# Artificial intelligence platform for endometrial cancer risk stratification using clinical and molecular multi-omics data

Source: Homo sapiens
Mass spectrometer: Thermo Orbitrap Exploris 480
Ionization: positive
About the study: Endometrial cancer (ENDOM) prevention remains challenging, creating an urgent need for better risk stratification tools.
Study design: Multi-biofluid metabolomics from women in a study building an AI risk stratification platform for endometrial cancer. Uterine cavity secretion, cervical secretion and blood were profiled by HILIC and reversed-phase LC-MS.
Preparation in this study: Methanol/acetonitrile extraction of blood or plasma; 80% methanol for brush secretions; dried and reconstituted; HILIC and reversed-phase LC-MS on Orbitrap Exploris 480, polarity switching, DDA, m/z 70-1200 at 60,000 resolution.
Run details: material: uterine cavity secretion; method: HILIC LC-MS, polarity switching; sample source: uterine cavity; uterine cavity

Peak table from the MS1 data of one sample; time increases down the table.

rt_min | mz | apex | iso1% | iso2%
6.53 | 289.923 | 9.5e5 | - | -
6.53 | 126.103 | 8.1e5 | - | -
6.53 | 109.076 | 5.5e5 | - | -
6.53 | 245.107 | 4.7e5 | - | -
6.53 | 184.108 | 4.0e5 | - | -
6.54 | 224.986 | 1.5e6 | - | -
6.54 | 407.013 | 1.4e6 | 9 | 24
6.54 | 185.032 | 1.3e6 | - | -
6.54 | 422.106 | 1.1e6 | 16 | -
6.54 | 294.051 | 5.9e5 | - | -
6.54 | 145.108 | 5.0e5 | - | -
6.54 | 311.269 | 4.6e5 | - | -
6.54 | 591.038 | 3.9e5 | - | -
6.55 | 131.053 | 2.7e6 | 13 | -
6.55 | 87.055 | 5.9e5 | - | -
6.56 | 279.051 | 4.8e6 | 8 | 6
6.56 | 133.061 | 1.2e6 | - | -
6.56 | 241.095 | 1.2e6 | 15 | -
6.56 | 227.103 | 9.8e5 | - | -
6.56 | 364.063 | 9.8e5 | - | -
6.56 | 729.414 | 8.8e5 | 41 | -
6.56 | 207.014 | 8.7e5 | - | -
6.56 | 574.095 | 6.9e5 | - | -
6.56 | 121.105 | 6.2e5 | - | -
6.56 | 219.977 | 4.4e5 | - | -
6.57 | 170.092 | 2.2e6 | 10 | -
6.57 | 480.256 | 1.8e6 | 24 | -
6.57 | 208.973 | 6.7e5 | - | -
6.57 | 617.180 | 6.0e5 | 42 | -
6.57 | 282.120 | 4.8e5 | - | -
6.57 | 100.076 | 4.5e5 | - | -
6.58 | 83.060 | 2.1e6 | - | -
6.58 | 217.130 | 1.7e6 | - | -
6.58 | 88.039 | 5.9e5 | - | -
6.58 | 304.176 | 5.5e5 | - | -
6.60 | 106.050 | 1.7e6 | - | -
6.60 | 148.043 | 1.2e6 | - | -
6.60 | 194.033 | 1.0e6 | - | -
6.60 | 174.087 | 7.2e5 | - | -
6.60 | 198.124 | 6.9e5 | - | -
6.60 | 255.065 | 5.5e5 | - | -
6.60 | 420.030 | 5.4e5 | 19 | -
6.61 | 111.055 | 1.9e6 | - | -
6.61 | 70.065 | 8.0e5 | - | -
6.61 | 104.071 | 7.2e5 | - | -
6.61 | 99.092 | 6.9e5 | - | -
6.61 | 168.077 | 6.4e5 | - | -
6.61 | 81.045 | 5.1e5 | - | -
6.61 | 124.087 | 4.5e5 | - | -
6.61 | 108.056 | 4.2e5 | - | -
6.61 | 157.074 | 3.9e5 | - | -
6.62 | 95.060 | 8.8e5 | - | -
6.62 | 253.109 | 6.6e5 | - | -
6.62 | 93.045 | 4.9e5 | - | -
6.63 | 299.058 | 4.5e6 | 10 | 12
6.63 | 244.075 | 3.2e6 | 12 | 5
6.63 | 208.170 | 1.9e6 | 16 | -
6.63 | 231.989 | 1.1e6 | - | -
6.63 | 175.119 | 1.1e6 | - | -
6.63 | 296.066 | 1.1e6 | - | -
6.63 | 85.076 | 8.5e5 | - | -
6.63 | 84.081 | 7.2e5 | - | -
6.63 | 258.110 | 6.2e5 | - | -
6.63 | 259.140 | 5.7e5 | - | -
6.63 | 74.097 | 4.3e5 | - | -
6.64 | 130.097 | 1.6e6 | - | -
6.64 | 162.108 | 1.6e6 | - | -
6.64 | 616.177 | 1.4e6 | - | -
6.64 | 385.129 | 1.3e6 | 15 | -
6.64 | 169.134 | 1.1e6 | - | -
6.64 | 128.071 | 9.2e5 | - | -
6.64 | 112.087 | 8.8e5 | - | -
6.64 | 86.060 | 7.8e5 | - | -
6.64 | 127.098 | 7.5e5 | - | -
6.64 | 635.100 | 7.4e5 | - | -
6.64 | 261.102 | 6.4e5 | - | -
6.64 | 217.155 | 5.2e5 | - | -
6.64 | 171.149 | 4.2e5 | - | -
6.65 | 160.901 | 4.4e6 | - | -
6.65 | 99.055 | 1.4e6 | - | -
6.65 | 116.082 | 1.0e6 | - | -
6.65 | 216.015 | 6.2e5 | - | -
6.65 | 199.119 | 5.9e5 | - | -
6.65 | 162.899 | 5.7e5 | - | -
6.65 | 166.086 | 5.1e5 | - | -
6.65 | 268.104 | 4.4e5 | - | -
6.65 | 188.176 | 4.2e5 | - | -
6.66 | 290.160 | 5.3e5 | - | -
6.67 | 87.044 | 1.5e6 | - | -
6.67 | 420.997 | 1.3e6 | - | -
6.67 | 525.142 | 5.8e5 | - | -
6.68 | 383.041 | 4.5e6 | 12 | -
6.68 | 102.055 | 3.5e6 | - | -
6.68 | 229.980 | 3.3e6 | - | -
6.68 | 178.059 | 3.1e6 | - | -
6.68 | 361.059 | 2.5e6 | - | -
6.68 | 596.040 | 2.0e6 | - | -
6.68 | 207.998 | 2.0e6 | - | -
6.68 | 311.983 | 1.9e6 | - | -
6.68 | 574.058 | 1.3e6 | - | -
6.68 | 269.973 | 1.3e6 | - | -
6.68 | 283.084 | 1.1e6 | - | -
6.68 | 335.944 | 1.0e6 | - | -
6.68 | 220.106 | 9.2e5 | - | -
6.68 | 399.015 | 8.7e5 | - | -
6.68 | 375.937 | 8.0e5 | - | -
6.68 | 441.908 | 7.0e5 | - | -
6.68 | 250.892 | 6.9e5 | - | -
6.68 | 636.032 | 6.9e5 | - | -
6.68 | 290.884 | 6.3e5 | - | -
6.68 | 457.940 | 5.8e5 | - | -
6.68 | 169.058 | 5.0e5 | - | -
6.70 | 425.934 | 3.0e6 | - | -
6.70 | 445.015 | 2.5e6 | - | -
6.70 | 184.094 | 2.0e6 | - | -
6.70 | 510.987 | 1.8e6 | - | -
6.70 | 465.927 | 1.5e6 | - | -
6.70 | 616.951 | 1.3e6 | - | -
6.70 | 571.891 | 1.0e6 | - | -
6.70 | 637.863 | 1.0e6 | - | -
6.70 | 656.944 | 9.9e5 | - | -
6.70 | 722.916 | 9.3e5 | - | -
6.70 | 702.004 | 8.4e5 | - | -
6.70 | 266.923 | 8.3e5 | - | -
6.70 | 738.947 | 7.3e5 | - | -
6.70 | 146.925 | 7.3e5 | - | -
6.70 | 372.887 | 6.1e5 | - | -
6.70 | 140.068 | 5.8e5 | - | -
6.70 | 804.919 | 5.5e5 | - | -
6.70 | 741.996 | 4.8e5 | - | -
6.70 | 454.890 | 3.9e5 | - | -
6.71 | 191.040 | 4.8e6 | - | -
6.71 | 359.963 | 3.9e6 | 10 | -
6.71 | 547.930 | 1.7e6 | - | -
6.71 | 336.002 | 1.5e6 | - | -
6.71 | 531.899 | 1.5e6 | - | -
6.71 | 550.979 | 1.4e6 | - | -
6.71 | 592.990 | 1.4e6 | - | -
6.71 | 613.902 | 1.2e6 | - | -
6.71 | 150.014 | 1.2e6 | - | -
6.71 | 355.046 | 9.7e5 | - | -
6.71 | 632.983 | 8.2e5 | - | -
6.71 | 417.947 | 8.1e5 | - | -
6.71 | 698.955 | 7.7e5 | - | -
6.71 | 955.754 | 6.8e5 | - | -
6.71 | 244.980 | 6.7e5 | - | -
6.71 | 499.950 | 6.3e5 | - | -
6.71 | 348.926 | 5.9e5 | - | -
6.72 | 507.937 | 3.1e6 | - | -
6.72 | 605.972 | 2.2e6 | - | -
6.72 | 174.998 | 1.8e6 | - | -
6.72 | 174.014 | 1.7e6 | - | -
6.72 | 711.936 | 1.7e6 | - | -
6.72 | 695.905 | 1.6e6 | - | -
6.72 | 500.007 | 1.3e6 | - | -
6.72 | 527.019 | 1.3e6 | - | -
6.72 | 817.899 | 1.2e6 | - | -
6.72 | 742.910 | 1.2e6 | - | -
6.72 | 653.895 | 9.3e5 | - | -
6.72 | 883.873 | 8.8e5 | - | -
6.72 | 569.029 | 8.6e5 | - | -
6.72 | 756.996 | 8.4e5 | - | -
6.72 | 735.896 | 8.3e5 | - | -
6.72 | 965.875 | 6.8e5 | - | -
6.72 | 719.866 | 6.5e5 | - | -
6.72 | 176.041 | 6.4e5 | - | -
6.72 | 714.986 | 6.2e5 | - | -
6.72 | 677.340 | 5.7e5 | - | -
6.72 | 539.944 | 5.4e5 | - | -
6.73 | 441.966 | 4.8e6 | - | -
6.73 | 378.012 | 4.6e6 | - | -
6.73 | 671.943 | 4.0e6 | 21 | -
6.73 | 647.982 | 3.9e6 | 21 | 16
6.73 | 589.940 | 3.9e6 | - | -
6.73 | 729.985 | 3.9e6 | 23 | -
6.73 | 523.969 | 3.7e6 | - | -
6.73 | 753.947 | 3.6e6 | 17 | -
6.73 | 418.005 | 2.8e6 | - | -
6.73 | 835.949 | 2.6e6 | - | -
6.73 | 811.988 | 2.3e6 | 22 | -
6.73 | 624.021 | 2.3e6 | - | -
6.73 | 777.907 | 2.3e6 | - | -
6.73 | 859.910 | 2.2e6 | - | -
6.73 | 629.933 | 2.1e6 | - | -
6.73 | 917.953 | 1.8e6 | 37 | -
6.73 | 893.991 | 1.6e6 | - | -
6.73 | 706.025 | 1.5e6 | - | -
6.73 | 487.026 | 1.2e6 | - | -
6.73 | 711.420 | 1.2e6 | - | -
6.73 | 793.937 | 1.1e6 | - | -
6.73 | 788.028 | 1.0e6 | - | -
6.73 | 793.423 | 9.3e5 | - | -
6.73 | 975.994 | 9.3e5 | - | -
6.73 | 1023.918 | 8.9e5 | - | -
6.73 | 801.869 | 8.5e5 | - | -
6.73 | 723.401 | 7.6e5 | - | -
6.73 | 805.404 | 7.4e5 | - | -
6.73 | 295.025 | 6.9e5 | - | -
6.73 | 177.025 | 6.5e5 | - | -
6.73 | 266.962 | 6.1e5 | - | -
